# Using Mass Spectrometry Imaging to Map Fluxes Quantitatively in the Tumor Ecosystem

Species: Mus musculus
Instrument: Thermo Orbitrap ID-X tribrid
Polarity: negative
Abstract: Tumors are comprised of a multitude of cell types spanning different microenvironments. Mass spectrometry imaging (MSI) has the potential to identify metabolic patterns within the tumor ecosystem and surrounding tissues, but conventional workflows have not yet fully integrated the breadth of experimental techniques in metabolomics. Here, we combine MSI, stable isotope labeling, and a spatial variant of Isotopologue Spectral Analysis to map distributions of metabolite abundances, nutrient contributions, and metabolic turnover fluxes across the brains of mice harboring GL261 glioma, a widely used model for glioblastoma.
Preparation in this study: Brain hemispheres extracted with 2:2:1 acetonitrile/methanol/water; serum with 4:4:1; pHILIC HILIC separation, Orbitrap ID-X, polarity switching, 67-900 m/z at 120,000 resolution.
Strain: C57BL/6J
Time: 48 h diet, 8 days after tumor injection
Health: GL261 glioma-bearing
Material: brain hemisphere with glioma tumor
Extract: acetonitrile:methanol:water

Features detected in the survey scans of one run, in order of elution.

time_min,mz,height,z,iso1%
8.80,205.035,7.1e3,-,-
8.80,272.924,7.1e3,-,-
8.80,123.902,6.7e3,-,-
8.80,166.054,6.6e3,-,-
8.80,92.022,5.6e3,-,-
8.80,212.059,3.2e3,-,-
8.80,148.040,3.0e3,-,-
8.80,211.056,2.3e3,-,-
8.80,159.894,2.0e3,-,-
8.80,118.918,1.9e3,-,-
8.84,177.004,3.5e4,1,6
8.84,133.014,3.0e4,1,4
8.84,338.989,1.8e4,1,14
8.84,117.019,1.0e4,-,-
8.84,161.009,8.1e3,-,-
8.84,344.005,5.8e3,-,-
8.84,160.893,3.5e3,-,-
8.84,517.964,2.8e3,-,-
8.84,514.953,2.4e3,-,-
8.84,179.056,2.2e3,-,-
8.84,164.895,1.8e3,-,-
8.84,161.894,1.8e3,-,-
8.84,170.496,1.8e3,-,-
8.84,434.833,1.7e3,-,-
8.87,194.906,1.5e4,-,-
8.87,341.999,1.2e4,1,37
8.87,251.041,7.1e3,-,-
8.87,520.973,5.2e3,-,-
8.87,162.893,4.6e3,-,-
8.87,172.001,4.4e3,-,-
8.87,75.009,3.2e3,-,-
8.87,156.895,2.9e3,-,-
8.87,168.991,2.4e3,-,-
8.87,173.009,1.8e3,-,-
8.90,207.051,5.2e3,-,-
8.90,75.962,4.0e3,-,-
8.90,159.894,3.1e3,-,-
8.90,91.040,2.4e3,-,-
8.90,93.009,2.0e3,-,-
8.90,131.035,1.8e3,-,-
8.93,90.028,9.9e3,-,-
8.93,106.965,3.2e3,-,-
8.97,93.001,2.7e4,-,-
8.97,103.039,2.5e4,-,-
8.97,100.986,5.3e3,-,-
8.97,130.087,3.4e3,-,-
8.97,121.029,3.3e3,-,-
8.97,102.056,3.3e3,-,-
8.97,144.975,3.2e3,-,-
8.97,645.056,2.6e3,-,-
8.97,647.063,2.4e3,-,-
8.97,74.025,2.4e3,-,-
8.97,375.019,2.2e3,-,-
9.00,267.962,1.8e4,-,-
9.00,465.077,1.2e4,-,-
9.00,264.952,1.2e4,1,13
9.00,466.081,1.1e4,1,40
9.00,470.094,1.1e4,-,-
9.00,232.537,1.1e4,2,27
9.00,232.035,1.0e4,-,-
9.00,234.543,9.6e3,-,-
9.00,235.045,8.4e3,-,-
9.00,469.091,8.2e3,-,-
9.00,471.097,7.9e3,-,-
9.00,138.935,7.7e3,-,-
9.00,234.041,6.5e3,-,-
9.00,235.546,6.0e3,2,49
9.00,231.533,5.6e3,-,-
9.00,376.023,5.6e3,-,-
9.00,233.540,5.4e3,-,-
9.00,140.983,5.1e3,-,-
9.00,468.087,4.9e3,-,-
9.00,472.101,4.8e3,-,-
9.00,443.926,4.1e3,-,-
9.00,473.104,3.5e3,-,-
9.00,642.046,3.4e3,-,-
9.00,643.049,3.1e3,-,-
9.00,231.031,3.0e3,-,-
9.00,641.043,3.0e3,-,-
9.00,125.900,2.9e3,-,-
9.00,373.012,2.9e3,-,-
9.00,169.985,2.9e3,-,-
9.00,372.009,2.6e3,-,-
9.00,111.009,2.5e3,-,-
9.00,646.059,2.3e3,-,-
9.00,236.550,2.2e3,-,-
9.00,474.107,2.2e3,-,-
9.00,648.064,2.1e3,-,-
9.00,371.006,2.1e3,-,-
9.00,374.016,2.1e3,-,-
9.00,77.970,2.0e3,-,-
9.03,237.025,8.7e3,1,10
9.03,123.902,6.2e3,-,-
9.03,464.075,5.1e3,-,-
9.03,195.906,4.8e3,-,-
9.03,272.883,2.8e3,-,-
9.03,440.917,2.4e3,-,-
9.03,114.934,2.3e3,-,-
9.03,162.982,2.3e3,-,-
9.03,189.004,2.1e3,-,-
